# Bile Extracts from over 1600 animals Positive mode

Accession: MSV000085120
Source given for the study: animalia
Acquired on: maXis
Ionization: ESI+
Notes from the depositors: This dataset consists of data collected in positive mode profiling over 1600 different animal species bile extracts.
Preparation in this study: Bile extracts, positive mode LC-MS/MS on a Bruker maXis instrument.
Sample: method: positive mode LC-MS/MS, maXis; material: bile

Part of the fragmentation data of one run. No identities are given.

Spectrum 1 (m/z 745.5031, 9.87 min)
{m/z = 146.9827 | abundance = 103; m/z = 184.0722 | abundance = 999; m/z = 185.0780 | abundance = 100; m/z = 460.2771 | abundance = 87; m/z = 494.2682 | abundance = 50; m/z = 510.2526 | abundance = 53; m/z = 685.3760 | abundance = 106; m/z = 685.4365 | abundance = 358; m/z = 686.4296 | abundance = 106; m/z = 743.5056 | abundance = 58}

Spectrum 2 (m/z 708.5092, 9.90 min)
{m/z = 184.0722 | abundance = 644; m/z = 495.2660 | abundance = 999; m/z = 496.2620 | abundance = 152; m/z = 551.3270 | abundance = 807; m/z = 552.3257 | abundance = 390; m/z = 607.3572 | abundance = 332; m/z = 607.3973 | abundance = 510; m/z = 608.3940 | abundance = 270; m/z = 663.4444 | abundance = 240; m/z = 664.4449 | abundance = 155}

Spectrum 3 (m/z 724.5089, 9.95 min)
{m/z = 542.4929 | abundance = 29; m/z = 543.4890 | abundance = 13; m/z = 588.5292 | abundance = 196; m/z = 589.5340 | abundance = 92; m/z = 590.5368 | abundance = 19; m/z = 666.4760 | abundance = 20; m/z = 685.4326 | abundance = 999; m/z = 686.4371 | abundance = 349; m/z = 687.4437 | abundance = 58; m/z = 703.4371 | abundance = 13}

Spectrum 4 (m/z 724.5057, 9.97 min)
{m/z = 146.9825 | abundance = 22; m/z = 542.4854 | abundance = 45; m/z = 543.4921 | abundance = 26; m/z = 588.5312 | abundance = 368; m/z = 589.5342 | abundance = 167; m/z = 590.5444 | abundance = 26; m/z = 666.4798 | abundance = 44; m/z = 685.4329 | abundance = 999; m/z = 686.4414 | abundance = 342; m/z = 687.4408 | abundance = 49}

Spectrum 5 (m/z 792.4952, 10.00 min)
{m/z = 146.9813 | abundance = 396; m/z = 158.9634 | abundance = 338; m/z = 184.0733 | abundance = 999; m/z = 185.0804 | abundance = 122; m/z = 226.9500 | abundance = 323; m/z = 542.4896 | abundance = 122; m/z = 588.5365 | abundance = 145; m/z = 589.5304 | abundance = 173; m/z = 611.4953 | abundance = 126; m/z = 725.5692 | abundance = 122}

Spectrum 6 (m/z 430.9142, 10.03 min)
{m/z = 135.1069 | abundance = 122; m/z = 158.9630 | abundance = 999; m/z = 162.0509 | abundance = 191; m/z = 226.9205 | abundance = 164; m/z = 226.9486 | abundance = 648; m/z = 363.2388 | abundance = 113; m/z = 428.4044 | abundance = 133; m/z = 429.3504 | abundance = 115; m/z = 429.4094 | abundance = 201}

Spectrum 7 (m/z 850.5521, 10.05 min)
{m/z = 146.9819 | abundance = 983; m/z = 216.9246 | abundance = 228; m/z = 577.5207 | abundance = 352; m/z = 599.4990 | abundance = 549; m/z = 600.5114 | abundance = 248; m/z = 723.4985 | abundance = 534; m/z = 724.4890 | abundance = 258; m/z = 782.5739 | abundance = 999; m/z = 783.5689 | abundance = 471; m/z = 784.5778 | abundance = 217}

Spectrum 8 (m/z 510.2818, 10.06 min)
{m/z = 120.0056 | abundance = 35; m/z = 212.2370 | abundance = 37; m/z = 256.2708 | abundance = 62; m/z = 257.2696 | abundance = 38; m/z = 283.2387 | abundance = 62; m/z = 283.2691 | abundance = 42; m/z = 284.2598 | abundance = 39; m/z = 284.2914 | abundance = 119; m/z = 508.2664 | abundance = 44; m/z = 510.2794 | abundance = 999}

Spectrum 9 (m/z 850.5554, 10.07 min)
{m/z = 146.9823 | abundance = 999; m/z = 577.5195 | abundance = 189; m/z = 599.4993 | abundance = 428; m/z = 600.5089 | abundance = 137; m/z = 723.4946 | abundance = 531; m/z = 724.4991 | abundance = 243; m/z = 782.5645 | abundance = 887; m/z = 783.5714 | abundance = 453; m/z = 784.5784 | abundance = 182; m/z = 848.6642 | abundance = 141}

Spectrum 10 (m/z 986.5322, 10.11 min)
{m/z = 146.9827 | abundance = 175; m/z = 216.9218 | abundance = 128; m/z = 226.9438 | abundance = 121; m/z = 421.2325 | abundance = 349; m/z = 599.4896 | abundance = 150; m/z = 723.4865 | abundance = 306; m/z = 782.5620 | abundance = 999; m/z = 783.4689 | abundance = 151; m/z = 783.5762 | abundance = 403; m/z = 784.5756 | abundance = 198}

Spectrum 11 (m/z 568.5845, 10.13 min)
{m/z = 158.9627 | abundance = 138; m/z = 226.9512 | abundance = 168; m/z = 252.2587 | abundance = 44; m/z = 264.2718 | abundance = 197; m/z = 282.2744 | abundance = 61; m/z = 300.2889 | abundance = 75; m/z = 510.2766 | abundance = 110; m/z = 511.2707 | abundance = 42; m/z = 566.5638 | abundance = 100; m/z = 568.5808 | abundance = 999}

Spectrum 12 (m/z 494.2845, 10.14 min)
{m/z = 111.0811 | abundance = 60; m/z = 176.0639 | abundance = 94; m/z = 228.1013 | abundance = 56; m/z = 267.1120 | abundance = 47; m/z = 271.0323 | abundance = 44; m/z = 326.1380 | abundance = 50; m/z = 433.4564 | abundance = 44; m/z = 494.2809 | abundance = 999}

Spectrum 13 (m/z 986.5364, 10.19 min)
{m/z = 146.9831 | abundance = 515; m/z = 226.9568 | abundance = 102; m/z = 599.4980 | abundance = 118; m/z = 723.4365 | abundance = 165; m/z = 723.4799 | abundance = 318; m/z = 724.4926 | abundance = 124; m/z = 782.5670 | abundance = 999; m/z = 783.5753 | abundance = 226; m/z = 784.5506 | abundance = 105; m/z = 784.5834 | abundance = 129}

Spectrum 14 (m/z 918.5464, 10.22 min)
{m/z = 146.9804 | abundance = 349; m/z = 577.5168 | abundance = 145; m/z = 599.4981 | abundance = 367; m/z = 600.5020 | abundance = 137; m/z = 723.5072 | abundance = 324; m/z = 782.5016 | abundance = 290; m/z = 782.5612 | abundance = 999; m/z = 783.5392 | abundance = 211; m/z = 783.5807 | abundance = 395; m/z = 854.6697 | abundance = 227}

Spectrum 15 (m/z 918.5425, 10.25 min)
{m/z = 146.9811 | abundance = 621; m/z = 577.5201 | abundance = 203; m/z = 599.4856 | abundance = 326; m/z = 600.4888 | abundance = 184; m/z = 723.4986 | abundance = 498; m/z = 724.4909 | abundance = 217; m/z = 782.5662 | abundance = 999; m/z = 783.5767 | abundance = 501; m/z = 784.5749 | abundance = 207; m/z = 854.6661 | abundance = 214}

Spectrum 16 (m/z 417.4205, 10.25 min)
{m/z = 135.0925 | abundance = 86; m/z = 146.9790 | abundance = 68; m/z = 221.0522 | abundance = 62; m/z = 248.2229 | abundance = 70; m/z = 249.2314 | abundance = 49; m/z = 263.2501 | abundance = 105; m/z = 277.2626 | abundance = 50; m/z = 321.1420 | abundance = 133; m/z = 415.2496 | abundance = 45; m/z = 417.4199 | abundance = 999}

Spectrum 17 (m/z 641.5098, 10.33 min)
{m/z = 216.9158 | abundance = 56; m/z = 283.2560 | abundance = 174; m/z = 284.2699 | abundance = 98; m/z = 311.2821 | abundance = 192; m/z = 312.2976 | abundance = 78; m/z = 472.3019 | abundance = 50; m/z = 510.2784 | abundance = 102; m/z = 639.4116 | abundance = 89; m/z = 639.5257 | abundance = 114; m/z = 641.5109 | abundance = 999}

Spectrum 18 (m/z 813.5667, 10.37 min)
{m/z = 146.9822 | abundance = 224; m/z = 184.0734 | abundance = 729; m/z = 185.0735 | abundance = 68; m/z = 534.2630 | abundance = 273; m/z = 535.2654 | abundance = 999; m/z = 536.2676 | abundance = 294; m/z = 605.5493 | abundance = 69; m/z = 627.5430 | abundance = 68; m/z = 751.5294 | abundance = 82; m/z = 813.5693 | abundance = 554}

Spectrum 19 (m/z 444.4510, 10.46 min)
{m/z = 107.9688 | abundance = 34; m/z = 274.2311 | abundance = 39; m/z = 331.2971 | abundance = 34; m/z = 399.1661 | abundance = 36; m/z = 444.4543 | abundance = 999}

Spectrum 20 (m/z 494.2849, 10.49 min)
{m/z = 104.1025 | abundance = 63; m/z = 135.0092 | abundance = 45; m/z = 182.1085 | abundance = 47; m/z = 185.1551 | abundance = 48; m/z = 279.1384 | abundance = 48; m/z = 289.9628 | abundance = 47; m/z = 494.2876 | abundance = 999}

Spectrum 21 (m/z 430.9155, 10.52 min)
{m/z = 121.0841 | abundance = 149; m/z = 135.0969 | abundance = 160; m/z = 158.9245 | abundance = 190; m/z = 158.9644 | abundance = 999; m/z = 226.9527 | abundance = 350; m/z = 248.2266 | abundance = 197; m/z = 262.2367 | abundance = 269; m/z = 263.2495 | abundance = 533; m/z = 277.2639 | abundance = 583; m/z = 415.4162 | abundance = 130}

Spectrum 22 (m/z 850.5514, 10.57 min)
{m/z = 146.9802 | abundance = 999; m/z = 577.4897 | abundance = 157; m/z = 577.5230 | abundance = 239; m/z = 599.4999 | abundance = 437; m/z = 723.4991 | abundance = 455; m/z = 724.4902 | abundance = 199; m/z = 782.4968 | abundance = 291; m/z = 782.5694 | abundance = 991; m/z = 783.5678 | abundance = 270; m/z = 784.5712 | abundance = 173}

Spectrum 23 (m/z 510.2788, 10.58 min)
{m/z = 283.2192 | abundance = 27; m/z = 283.2597 | abundance = 33; m/z = 492.2658 | abundance = 34; m/z = 508.2621 | abundance = 34; m/z = 508.4484 | abundance = 75; m/z = 510.2784 | abundance = 999}

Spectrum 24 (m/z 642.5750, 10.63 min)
{m/z = 135.0046 | abundance = 55; m/z = 168.1455 | abundance = 44; m/z = 264.2672 | abundance = 76; m/z = 282.2663 | abundance = 44; m/z = 284.2583 | abundance = 53; m/z = 312.2778 | abundance = 50; m/z = 510.2733 | abundance = 268; m/z = 640.3566 | abundance = 41; m/z = 640.5297 | abundance = 58; m/z = 642.5734 | abundance = 999}

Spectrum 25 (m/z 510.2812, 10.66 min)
{m/z = 283.2544 | abundance = 31; m/z = 507.4691 | abundance = 38; m/z = 508.2697 | abundance = 39; m/z = 508.4465 | abundance = 25; m/z = 510.2797 | abundance = 999}

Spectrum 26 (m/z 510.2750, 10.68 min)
{m/z = 134.9981 | abundance = 58; m/z = 158.9642 | abundance = 39; m/z = 256.2637 | abundance = 96; m/z = 492.2719 | abundance = 40; m/z = 507.4373 | abundance = 43; m/z = 508.2527 | abundance = 103; m/z = 508.4367 | abundance = 47; m/z = 508.4659 | abundance = 70; m/z = 510.2713 | abundance = 999}

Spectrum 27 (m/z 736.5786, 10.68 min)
{m/z = 135.0025 | abundance = 47; m/z = 184.0729 | abundance = 684; m/z = 226.9434 | abundance = 73; m/z = 270.9750 | abundance = 46; m/z = 668.5920 | abundance = 999; m/z = 669.4787 | abundance = 41; m/z = 669.5993 | abundance = 462; m/z = 670.6034 | abundance = 179; m/z = 681.4814 | abundance = 42; m/z = 733.5616 | abundance = 62}

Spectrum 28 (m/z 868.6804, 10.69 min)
{m/z = 148.9386 | abundance = 40; m/z = 158.9357 | abundance = 66; m/z = 158.9616 | abundance = 96; m/z = 226.9246 | abundance = 71; m/z = 226.9482 | abundance = 135; m/z = 363.2217 | abundance = 43; m/z = 668.5895 | abundance = 102; m/z = 798.4756 | abundance = 44; m/z = 810.6196 | abundance = 48; m/z = 868.6865 | abundance = 999}

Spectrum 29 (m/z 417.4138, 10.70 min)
{m/z = 146.9805 | abundance = 43; m/z = 248.2246 | abundance = 117; m/z = 249.2333 | abundance = 52; m/z = 262.2426 | abundance = 29; m/z = 263.2491 | abundance = 241; m/z = 264.2436 | abundance = 48; m/z = 277.2624 | abundance = 57; m/z = 278.2666 | abundance = 36; m/z = 321.1403 | abundance = 35; m/z = 417.4179 | abundance = 999}

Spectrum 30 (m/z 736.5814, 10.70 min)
{m/z = 184.0701 | abundance = 526; m/z = 226.9546 | abundance = 42; m/z = 270.9769 | abundance = 65; m/z = 368.2444 | abundance = 31; m/z = 668.4248 | abundance = 39; m/z = 668.5200 | abundance = 186; m/z = 668.5923 | abundance = 999; m/z = 669.5934 | abundance = 434; m/z = 670.6017 | abundance = 129; m/z = 734.5542 | abundance = 40}

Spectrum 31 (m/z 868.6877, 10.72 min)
{m/z = 146.9810 | abundance = 44; m/z = 158.9636 | abundance = 123; m/z = 216.9258 | abundance = 37; m/z = 226.9264 | abundance = 31; m/z = 226.9507 | abundance = 79; m/z = 461.1470 | abundance = 34; m/z = 668.5839 | abundance = 95; m/z = 798.4937 | abundance = 33; m/z = 799.6083 | abundance = 33; m/z = 868.6863 | abundance = 999}

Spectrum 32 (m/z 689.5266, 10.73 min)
{m/z = 319.2160 | abundance = 114; m/z = 510.2925 | abundance = 68; m/z = 618.5575 | abundance = 62; m/z = 657.4991 | abundance = 277; m/z = 658.5020 | abundance = 186; m/z = 686.4382 | abundance = 202; m/z = 686.6300 | abundance = 70; m/z = 687.4883 | abundance = 73; m/z = 687.5779 | abundance = 122; m/z = 689.5260 | abundance = 999}

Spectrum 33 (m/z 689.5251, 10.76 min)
{m/z = 319.2241 | abundance = 174; m/z = 320.2272 | abundance = 116; m/z = 510.2922 | abundance = 118; m/z = 657.5019 | abundance = 289; m/z = 658.5029 | abundance = 289; m/z = 686.3774 | abundance = 91; m/z = 686.4213 | abundance = 126; m/z = 687.4655 | abundance = 86; m/z = 687.5739 | abundance = 116; m/z = 689.5205 | abundance = 999}

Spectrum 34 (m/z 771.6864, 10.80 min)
{m/z = 146.9852 | abundance = 99; m/z = 184.0713 | abundance = 999; m/z = 185.0630 | abundance = 33; m/z = 186.0787 | abundance = 33; m/z = 226.9503 | abundance = 114; m/z = 599.5156 | abundance = 35; m/z = 642.5862 | abundance = 35; m/z = 643.5891 | abundance = 51; m/z = 769.5490 | abundance = 41; m/z = 771.6790 | abundance = 323}

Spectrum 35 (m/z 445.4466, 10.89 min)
{m/z = 135.0954 | abundance = 23; m/z = 249.2284 | abundance = 16; m/z = 262.2394 | abundance = 106; m/z = 263.2449 | abundance = 21; m/z = 277.2663 | abundance = 195; m/z = 290.2698 | abundance = 16; m/z = 291.2944 | abundance = 16; m/z = 443.3236 | abundance = 21; m/z = 443.4296 | abundance = 42; m/z = 445.4496 | abundance = 999}

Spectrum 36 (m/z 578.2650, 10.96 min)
{m/z = 226.9454 | abundance = 66; m/z = 266.2842 | abundance = 102; m/z = 508.2610 | abundance = 93; m/z = 510.1803 | abundance = 78; m/z = 510.2787 | abundance = 999; m/z = 511.2376 | abundance = 127; m/z = 511.2867 | abundance = 292; m/z = 512.3100 | abundance = 73; m/z = 542.4550 | abundance = 60; m/z = 575.5718 | abundance = 69}

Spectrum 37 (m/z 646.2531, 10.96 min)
{m/z = 252.2693 | abundance = 77; m/z = 262.2503 | abundance = 88; m/z = 264.2654 | abundance = 387; m/z = 510.2783 | abundance = 999; m/z = 511.2451 | abundance = 117; m/z = 511.2871 | abundance = 412; m/z = 512.2898 | abundance = 128; m/z = 643.5817 | abundance = 91; m/z = 644.4972 | abundance = 93; m/z = 644.5966 | abundance = 129}

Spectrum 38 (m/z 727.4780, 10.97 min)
{m/z = 146.9808 | abundance = 243; m/z = 542.4783 | abundance = 380; m/z = 543.4962 | abundance = 176; m/z = 544.5032 | abundance = 120; m/z = 662.6162 | abundance = 232; m/z = 666.4918 | abundance = 197; m/z = 667.4619 | abundance = 133; m/z = 685.4164 | abundance = 160; m/z = 686.4343 | abundance = 190; m/z = 727.4801 | abundance = 999}

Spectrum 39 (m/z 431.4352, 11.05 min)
{m/z = 158.9666 | abundance = 68; m/z = 226.9450 | abundance = 34; m/z = 248.2210 | abundance = 53; m/z = 249.2313 | abundance = 19; m/z = 262.2390 | abundance = 57; m/z = 263.2461 | abundance = 165; m/z = 264.2536 | abundance = 28; m/z = 277.2637 | abundance = 129; m/z = 278.2590 | abundance = 33; m/z = 431.4338 | abundance = 999}

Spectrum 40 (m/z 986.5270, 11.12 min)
{m/z = 146.9783 | abundance = 263; m/z = 226.9476 | abundance = 159; m/z = 723.4219 | abundance = 181; m/z = 723.4896 | abundance = 254; m/z = 724.5007 | abundance = 153; m/z = 782.5642 | abundance = 999; m/z = 783.5786 | abundance = 440; m/z = 850.6121 | abundance = 120; m/z = 850.6887 | abundance = 318; m/z = 851.6768 | abundance = 255}

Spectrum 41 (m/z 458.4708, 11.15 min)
{m/z = 118.9792 | abundance = 20; m/z = 175.1149 | abundance = 30; m/z = 206.1878 | abundance = 20; m/z = 289.2716 | abundance = 34; m/z = 303.2118 | abundance = 21; m/z = 390.2329 | abundance = 20; m/z = 456.2981 | abundance = 20; m/z = 456.4248 | abundance = 27; m/z = 458.4697 | abundance = 999}

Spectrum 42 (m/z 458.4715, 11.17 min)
{m/z = 117.9596 | abundance = 31; m/z = 162.1278 | abundance = 27; m/z = 184.9787 | abundance = 28; m/z = 260.2295 | abundance = 28; m/z = 290.2521 | abundance = 39; m/z = 456.2778 | abundance = 28; m/z = 456.3784 | abundance = 64; m/z = 456.4574 | abundance = 40; m/z = 458.4707 | abundance = 999}

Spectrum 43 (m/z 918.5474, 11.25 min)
{m/z = 146.9828 | abundance = 691; m/z = 510.2801 | abundance = 136; m/z = 577.5071 | abundance = 147; m/z = 599.5010 | abundance = 387; m/z = 646.2621 | abundance = 138; m/z = 723.4902 | abundance = 439; m/z = 782.5683 | abundance = 999; m/z = 783.5718 | abundance = 457; m/z = 784.5668 | abundance = 140; m/z = 850.6693 | abundance = 214}

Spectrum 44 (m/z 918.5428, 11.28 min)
{m/z = 146.9834 | abundance = 819; m/z = 510.2725 | abundance = 419; m/z = 577.5179 | abundance = 270; m/z = 599.4948 | abundance = 399; m/z = 723.4874 | abundance = 452; m/z = 724.4884 | abundance = 288; m/z = 782.5601 | abundance = 999; m/z = 783.5688 | abundance = 701; m/z = 850.6429 | abundance = 236; m/z = 850.6935 | abundance = 300}

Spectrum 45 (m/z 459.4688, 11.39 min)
{m/z = 135.0916 | abundance = 42; m/z = 248.2320 | abundance = 67; m/z = 249.2427 | abundance = 46; m/z = 263.2487 | abundance = 32; m/z = 277.2571 | abundance = 52; m/z = 290.2643 | abundance = 46; m/z = 291.2814 | abundance = 37; m/z = 318.3046 | abundance = 38; m/z = 457.4469 | abundance = 89; m/z = 459.4662 | abundance = 999}

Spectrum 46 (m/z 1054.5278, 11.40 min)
{m/z = 146.9837 | abundance = 169; m/z = 226.9524 | abundance = 221; m/z = 599.5112 | abundance = 245; m/z = 646.2457 | abundance = 143; m/z = 723.4929 | abundance = 215; m/z = 780.5583 | abundance = 120; m/z = 782.5655 | abundance = 999; m/z = 783.5577 | abundance = 425; m/z = 784.5836 | abundance = 132; m/z = 850.6068 | abundance = 129}

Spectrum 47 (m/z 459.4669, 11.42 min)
{m/z = 263.2107 | abundance = 43; m/z = 263.2487 | abundance = 61; m/z = 264.2549 | abundance = 36; m/z = 277.2538 | abundance = 40; m/z = 291.2802 | abundance = 45; m/z = 292.2873 | abundance = 35; m/z = 413.2472 | abundance = 41; m/z = 457.3172 | abundance = 52; m/z = 457.4442 | abundance = 163; m/z = 459.4680 | abundance = 999}

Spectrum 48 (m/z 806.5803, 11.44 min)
{m/z = 146.9823 | abundance = 334; m/z = 184.0696 | abundance = 182; m/z = 603.5283 | abundance = 46; m/z = 605.5561 | abundance = 40; m/z = 625.5090 | abundance = 83; m/z = 627.5223 | abundance = 70; m/z = 670.6063 | abundance = 999; m/z = 671.6072 | abundance = 457; m/z = 672.6245 | abundance = 106; m/z = 749.5081 | abundance = 98}

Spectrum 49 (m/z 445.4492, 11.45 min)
{m/z = 248.2205 | abundance = 16; m/z = 249.2283 | abundance = 18; m/z = 261.2339 | abundance = 19; m/z = 262.2292 | abundance = 80; m/z = 277.2625 | abundance = 239; m/z = 278.2592 | abundance = 68; m/z = 290.2554 | abundance = 23; m/z = 312.1279 | abundance = 17; m/z = 443.4435 | abundance = 17; m/z = 445.4462 | abundance = 999}

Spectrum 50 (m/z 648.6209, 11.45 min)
{m/z = 252.2676 | abundance = 96; m/z = 253.2627 | abundance = 24; m/z = 264.2666 | abundance = 999; m/z = 265.2681 | abundance = 190; m/z = 282.2787 | abundance = 198; m/z = 283.2806 | abundance = 33; m/z = 510.2799 | abundance = 110; m/z = 511.2859 | abundance = 61; m/z = 645.5922 | abundance = 37; m/z = 646.6185 | abundance = 26}

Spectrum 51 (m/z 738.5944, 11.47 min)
{m/z = 184.0724 | abundance = 24; m/z = 670.4081 | abundance = 17; m/z = 670.6091 | abundance = 999; m/z = 671.4431 | abundance = 18; m/z = 671.6091 | abundance = 453; m/z = 672.6127 | abundance = 112}

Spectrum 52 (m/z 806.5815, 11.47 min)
{m/z = 146.9811 | abundance = 130; m/z = 184.0723 | abundance = 81; m/z = 604.5262 | abundance = 24; m/z = 625.5090 | abundance = 70; m/z = 627.5157 | abundance = 29; m/z = 670.6085 | abundance = 999; m/z = 671.4766 | abundance = 42; m/z = 671.6115 | abundance = 406; m/z = 672.6066 | abundance = 93; m/z = 749.5068 | abundance = 51}

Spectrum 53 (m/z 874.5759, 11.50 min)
{m/z = 146.9816 | abundance = 135; m/z = 158.9643 | abundance = 999; m/z = 226.9516 | abundance = 772; m/z = 227.9553 | abundance = 70; m/z = 625.5234 | abundance = 67; m/z = 670.6086 | abundance = 254; m/z = 671.6011 | abundance = 184; m/z = 672.5990 | abundance = 49; m/z = 808.5872 | abundance = 79; m/z = 809.6021 | abundance = 47}

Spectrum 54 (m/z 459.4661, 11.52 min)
{m/z = 262.2377 | abundance = 49; m/z = 263.2488 | abundance = 19; m/z = 276.2527 | abundance = 62; m/z = 277.2606 | abundance = 93; m/z = 290.2719 | abundance = 23; m/z = 291.2386 | abundance = 20; m/z = 291.2749 | abundance = 80; m/z = 292.2786 | abundance = 24; m/z = 305.2910 | abundance = 19; m/z = 459.4648 | abundance = 999}

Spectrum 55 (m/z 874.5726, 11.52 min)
{m/z = 146.9829 | abundance = 128; m/z = 158.9646 | abundance = 873; m/z = 226.9501 | abundance = 999; m/z = 228.9583 | abundance = 56; m/z = 625.5050 | abundance = 77; m/z = 627.5337 | abundance = 46; m/z = 670.6083 | abundance = 268; m/z = 671.6174 | abundance = 124; m/z = 749.5211 | abundance = 61; m/z = 808.5671 | abundance = 89}

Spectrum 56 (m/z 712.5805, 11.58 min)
{m/z = 510.2849 | abundance = 64; m/z = 511.2785 | abundance = 20; m/z = 644.3703 | abundance = 20; m/z = 644.5953 | abundance = 999; m/z = 645.4929 | abundance = 43; m/z = 645.5961 | abundance = 459; m/z = 646.5215 | abundance = 27; m/z = 646.6002 | abundance = 103; m/z = 647.6117 | abundance = 24; m/z = 710.5971 | abundance = 14}

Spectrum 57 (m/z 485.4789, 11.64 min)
{m/z = 262.2109 | abundance = 60; m/z = 262.2375 | abundance = 57; m/z = 263.2517 | abundance = 91; m/z = 277.2686 | abundance = 65; m/z = 413.2265 | abundance = 117; m/z = 421.2390 | abundance = 118; m/z = 468.4629 | abundance = 66; m/z = 470.2769 | abundance = 221; m/z = 483.4677 | abundance = 65; m/z = 485.4809 | abundance = 999}

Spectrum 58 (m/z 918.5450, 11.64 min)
{m/z = 146.9815 | abundance = 144; m/z = 158.9654 | abundance = 266; m/z = 226.9144 | abundance = 116; m/z = 226.9527 | abundance = 999; m/z = 294.9362 | abundance = 91; m/z = 599.5008 | abundance = 97; m/z = 644.5948 | abundance = 102; m/z = 723.4919 | abundance = 129; m/z = 782.5588 | abundance = 392; m/z = 783.5620 | abundance = 152}

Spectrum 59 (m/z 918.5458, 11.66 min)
{m/z = 146.9796 | abundance = 257; m/z = 158.9616 | abundance = 299; m/z = 226.9510 | abundance = 999; m/z = 510.2777 | abundance = 82; m/z = 599.5059 | abundance = 148; m/z = 600.5081 | abundance = 90; m/z = 644.5928 | abundance = 152; m/z = 723.4944 | abundance = 224; m/z = 782.5685 | abundance = 529; m/z = 783.5643 | abundance = 212}

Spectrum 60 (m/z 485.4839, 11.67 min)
{m/z = 107.0644 | abundance = 62; m/z = 210.9992 | abundance = 61; m/z = 277.2668 | abundance = 87; m/z = 304.2731 | abundance = 91; m/z = 317.2859 | abundance = 84; m/z = 413.2685 | abundance = 303; m/z = 421.2164 | abundance = 79; m/z = 470.1948 | abundance = 88; m/z = 470.2794 | abundance = 215; m/z = 485.4832 | abundance = 999}

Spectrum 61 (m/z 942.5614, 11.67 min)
{m/z = 158.9651 | abundance = 391; m/z = 226.9517 | abundance = 999; m/z = 227.9574 | abundance = 76; m/z = 294.9455 | abundance = 137; m/z = 670.5400 | abundance = 70; m/z = 670.6025 | abundance = 175; m/z = 671.6156 | abundance = 82; m/z = 806.5549 | abundance = 58; m/z = 808.5852 | abundance = 131; m/z = 810.5922 | abundance = 70}

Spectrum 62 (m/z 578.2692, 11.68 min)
{m/z = 160.9773 | abundance = 66; m/z = 200.9637 | abundance = 56; m/z = 278.2949 | abundance = 60; m/z = 508.2644 | abundance = 83; m/z = 509.2753 | abundance = 75; m/z = 510.2761 | abundance = 999; m/z = 511.2771 | abundance = 383; m/z = 512.2794 | abundance = 83; m/z = 575.3777 | abundance = 75; m/z = 576.5129 | abundance = 79}

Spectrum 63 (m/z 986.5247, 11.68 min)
{m/z = 146.9799 | abundance = 263; m/z = 158.9644 | abundance = 291; m/z = 226.9513 | abundance = 999; m/z = 294.9319 | abundance = 148; m/z = 599.4922 | abundance = 121; m/z = 644.5948 | abundance = 130; m/z = 723.4851 | abundance = 150; m/z = 782.5105 | abundance = 264; m/z = 782.5659 | abundance = 529; m/z = 783.5696 | abundance = 182}

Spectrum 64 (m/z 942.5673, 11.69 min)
{m/z = 146.9825 | abundance = 186; m/z = 158.9434 | abundance = 88; m/z = 158.9635 | abundance = 252; m/z = 226.9509 | abundance = 999; m/z = 294.9398 | abundance = 113; m/z = 670.6138 | abundance = 173; m/z = 671.6055 | abundance = 72; m/z = 806.5619 | abundance = 74; m/z = 808.5392 | abundance = 72; m/z = 808.5815 | abundance = 124}

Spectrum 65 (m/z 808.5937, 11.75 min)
{m/z = 146.9819 | abundance = 999; m/z = 184.0750 | abundance = 612; m/z = 603.5431 | abundance = 109; m/z = 605.5547 | abundance = 137; m/z = 625.5161 | abundance = 276; m/z = 627.5308 | abundance = 162; m/z = 670.6091 | abundance = 509; m/z = 671.6158 | abundance = 301; m/z = 749.5002 | abundance = 155; m/z = 751.5228 | abundance = 113}

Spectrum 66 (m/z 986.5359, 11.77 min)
{m/z = 146.9824 | abundance = 495; m/z = 158.9640 | abundance = 224; m/z = 226.9515 | abundance = 896; m/z = 599.5051 | abundance = 191; m/z = 646.2139 | abundance = 109; m/z = 723.4886 | abundance = 286; m/z = 724.4901 | abundance = 143; m/z = 782.5645 | abundance = 999; m/z = 783.5745 | abundance = 510; m/z = 784.5792 | abundance = 151}

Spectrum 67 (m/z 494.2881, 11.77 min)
{m/z = 248.2376 | abundance = 50; m/z = 325.1574 | abundance = 45; m/z = 348.2252 | abundance = 45; m/z = 494.2827 | abundance = 999}

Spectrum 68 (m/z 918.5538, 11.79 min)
{m/z = 146.9811 | abundance = 529; m/z = 158.9666 | abundance = 263; m/z = 226.9554 | abundance = 769; m/z = 510.2881 | abundance = 268; m/z = 577.5129 | abundance = 261; m/z = 599.5023 | abundance = 276; m/z = 723.5027 | abundance = 488; m/z = 724.5032 | abundance = 258; m/z = 782.5716 | abundance = 999; m/z = 783.5690 | abundance = 568}

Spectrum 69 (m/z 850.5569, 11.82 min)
{m/z = 146.9814 | abundance = 939; m/z = 158.9621 | abundance = 192; m/z = 226.9476 | abundance = 221; m/z = 510.2869 | abundance = 307; m/z = 577.5280 | abundance = 229; m/z = 599.5023 | abundance = 375; m/z = 600.5050 | abundance = 219; m/z = 723.4970 | abundance = 518; m/z = 782.5640 | abundance = 999; m/z = 783.5672 | abundance = 371}

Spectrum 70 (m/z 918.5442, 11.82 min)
{m/z = 146.9821 | abundance = 603; m/z = 226.9502 | abundance = 505; m/z = 577.5058 | abundance = 219; m/z = 599.4984 | abundance = 310; m/z = 600.5112 | abundance = 293; m/z = 646.2599 | abundance = 139; m/z = 723.4949 | abundance = 396; m/z = 724.4968 | abundance = 154; m/z = 782.5631 | abundance = 999; m/z = 783.5735 | abundance = 526}

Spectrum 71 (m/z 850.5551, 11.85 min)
{m/z = 146.9814 | abundance = 917; m/z = 510.2827 | abundance = 159; m/z = 577.5163 | abundance = 271; m/z = 578.5186 | abundance = 157; m/z = 599.5002 | abundance = 576; m/z = 600.4994 | abundance = 231; m/z = 723.5021 | abundance = 509; m/z = 724.4893 | abundance = 210; m/z = 782.5651 | abundance = 999; m/z = 783.5660 | abundance = 498}

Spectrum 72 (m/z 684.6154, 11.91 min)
{m/z = 134.9986 | abundance = 76; m/z = 175.0264 | abundance = 46; m/z = 283.0652 | abundance = 52; m/z = 319.1834 | abundance = 53; m/z = 319.2277 | abundance = 106; m/z = 510.2680 | abundance = 80; m/z = 553.3488 | abundance = 47; m/z = 682.6841 | abundance = 56; m/z = 684.6242 | abundance = 999}

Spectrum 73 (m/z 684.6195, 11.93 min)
{m/z = 177.0697 | abundance = 47; m/z = 319.1714 | abundance = 51; m/z = 319.2108 | abundance = 183; m/z = 320.0785 | abundance = 45; m/z = 374.9355 | abundance = 45; m/z = 421.2308 | abundance = 52; m/z = 510.2642 | abundance = 62; m/z = 681.6202 | abundance = 66; m/z = 682.4197 | abundance = 54; m/z = 684.6260 | abundance = 999}

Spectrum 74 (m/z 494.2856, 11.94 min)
{m/z = 317.2849 | abundance = 856; m/z = 491.2910 | abundance = 999; m/z = 492.3138 | abundance = 746}

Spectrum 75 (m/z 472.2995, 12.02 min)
{m/z = 135.0038 | abundance = 258; m/z = 200.9480 | abundance = 89; m/z = 202.9908 | abundance = 85; m/z = 263.2425 | abundance = 81; m/z = 277.2589 | abundance = 78; m/z = 305.2959 | abundance = 94; m/z = 397.2715 | abundance = 226; m/z = 455.2837 | abundance = 118; m/z = 470.4421 | abundance = 90; m/z = 472.2945 | abundance = 999}

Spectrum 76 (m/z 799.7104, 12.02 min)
{m/z = 146.9826 | abundance = 155; m/z = 184.0734 | abundance = 349; m/z = 226.9532 | abundance = 85; m/z = 325.2113 | abundance = 43; m/z = 421.2210 | abundance = 40; m/z = 510.2381 | abundance = 54; m/z = 510.2746 | abundance = 72; m/z = 545.5062 | abundance = 49; m/z = 660.6296 | abundance = 40; m/z = 799.7172 | abundance = 999}

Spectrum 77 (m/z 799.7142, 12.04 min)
{m/z = 135.0015 | abundance = 79; m/z = 146.9849 | abundance = 86; m/z = 184.0729 | abundance = 424; m/z = 226.9489 | abundance = 127; m/z = 495.2914 | abundance = 62; m/z = 510.2375 | abundance = 95; m/z = 542.2510 | abundance = 55; m/z = 660.5959 | abundance = 55; m/z = 782.5720 | abundance = 59; m/z = 799.7136 | abundance = 999}

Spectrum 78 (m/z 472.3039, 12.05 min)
{m/z = 135.0027 | abundance = 537; m/z = 277.2542 | abundance = 73; m/z = 290.2520 | abundance = 114; m/z = 293.2859 | abundance = 66; m/z = 305.2957 | abundance = 123; m/z = 375.2543 | abundance = 66; m/z = 397.2631 | abundance = 112; m/z = 454.2911 | abundance = 136; m/z = 470.4650 | abundance = 67; m/z = 472.2988 | abundance = 999}

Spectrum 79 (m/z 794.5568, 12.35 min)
{m/z = 146.9814 | abundance = 529; m/z = 184.0729 | abundance = 999; m/z = 185.0734 | abundance = 95; m/z = 542.4951 | abundance = 145; m/z = 544.5028 | abundance = 144; m/z = 611.4977 | abundance = 95; m/z = 666.4837 | abundance = 166; m/z = 668.4999 | abundance = 108; m/z = 669.4961 | abundance = 112; m/z = 727.5618 | abundance = 106}

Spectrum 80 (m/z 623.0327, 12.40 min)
{m/z = 331.9557 | abundance = 140; m/z = 393.9704 | abundance = 212; m/z = 413.9697 | abundance = 137; m/z = 415.9735 | abundance = 199; m/z = 455.9850 | abundance = 188; m/z = 475.9940 | abundance = 277; m/z = 477.9847 | abundance = 373; m/z = 540.0043 | abundance = 999; m/z = 558.0103 | abundance = 368; m/z = 623.0322 | abundance = 932}

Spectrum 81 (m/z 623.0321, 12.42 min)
{m/z = 393.9707 | abundance = 272; m/z = 413.9769 | abundance = 174; m/z = 415.9738 | abundance = 214; m/z = 455.9903 | abundance = 216; m/z = 475.9941 | abundance = 284; m/z = 477.9879 | abundance = 491; m/z = 540.0062 | abundance = 999; m/z = 541.0075 | abundance = 166; m/z = 558.0106 | abundance = 395; m/z = 623.0322 | abundance = 862}

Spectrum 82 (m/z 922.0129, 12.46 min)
{m/z = 146.9792 | abundance = 77; m/z = 171.1764 | abundance = 60; m/z = 175.0107 | abundance = 49; m/z = 189.0782 | abundance = 51; m/z = 301.0903 | abundance = 51; m/z = 483.0500 | abundance = 56; m/z = 607.3488 | abundance = 50; m/z = 652.7637 | abundance = 51; m/z = 790.0041 | abundance = 71; m/z = 922.0110 | abundance = 999}

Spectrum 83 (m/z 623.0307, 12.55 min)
{m/z = 331.9528 | abundance = 129; m/z = 393.9700 | abundance = 209; m/z = 413.9753 | abundance = 168; m/z = 415.9718 | abundance = 157; m/z = 455.9849 | abundance = 204; m/z = 475.9940 | abundance = 222; m/z = 477.9883 | abundance = 401; m/z = 540.0073 | abundance = 964; m/z = 558.0121 | abundance = 298; m/z = 623.0316 | abundance = 999}

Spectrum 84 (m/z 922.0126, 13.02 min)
{m/z = 195.1054 | abundance = 19; m/z = 297.2455 | abundance = 13; m/z = 305.1845 | abundance = 14; m/z = 465.8051 | abundance = 16; m/z = 619.8087 | abundance = 13; m/z = 677.9628 | abundance = 19; m/z = 789.9551 | abundance = 21; m/z = 922.0193 | abundance = 999}

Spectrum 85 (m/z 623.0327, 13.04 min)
{m/z = 331.9537 | abundance = 143; m/z = 393.9693 | abundance = 228; m/z = 413.9765 | abundance = 146; m/z = 415.9713 | abundance = 163; m/z = 455.9865 | abundance = 236; m/z = 475.9944 | abundance = 308; m/z = 477.9907 | abundance = 399; m/z = 540.0052 | abundance = 999; m/z = 558.0181 | abundance = 379; m/z = 623.0323 | abundance = 907}

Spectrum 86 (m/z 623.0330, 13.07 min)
{m/z = 331.9525 | abundance = 130; m/z = 393.9713 | abundance = 232; m/z = 413.9776 | abundance = 131; m/z = 415.9719 | abundance = 125; m/z = 455.9873 | abundance = 200; m/z = 475.9955 | abundance = 241; m/z = 477.9890 | abundance = 373; m/z = 540.0070 | abundance = 999; m/z = 558.0172 | abundance = 337; m/z = 623.0338 | abundance = 819}

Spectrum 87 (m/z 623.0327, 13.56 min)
{m/z = 331.9547 | abundance = 152; m/z = 393.9696 | abundance = 245; m/z = 413.9768 | abundance = 173; m/z = 415.9723 | abundance = 152; m/z = 455.9855 | abundance = 197; m/z = 475.9955 | abundance = 219; m/z = 477.9886 | abundance = 397; m/z = 540.0058 | abundance = 999; m/z = 558.0163 | abundance = 333; m/z = 623.0320 | abundance = 849}

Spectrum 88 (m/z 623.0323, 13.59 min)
{m/z = 331.9532 | abundance = 149; m/z = 393.9703 | abundance = 240; m/z = 413.9777 | abundance = 172; m/z = 415.9705 | abundance = 138; m/z = 455.9878 | abundance = 230; m/z = 475.9933 | abundance = 252; m/z = 477.9888 | abundance = 417; m/z = 540.0046 | abundance = 999; m/z = 558.0141 | abundance = 343; m/z = 623.0317 | abundance = 966}
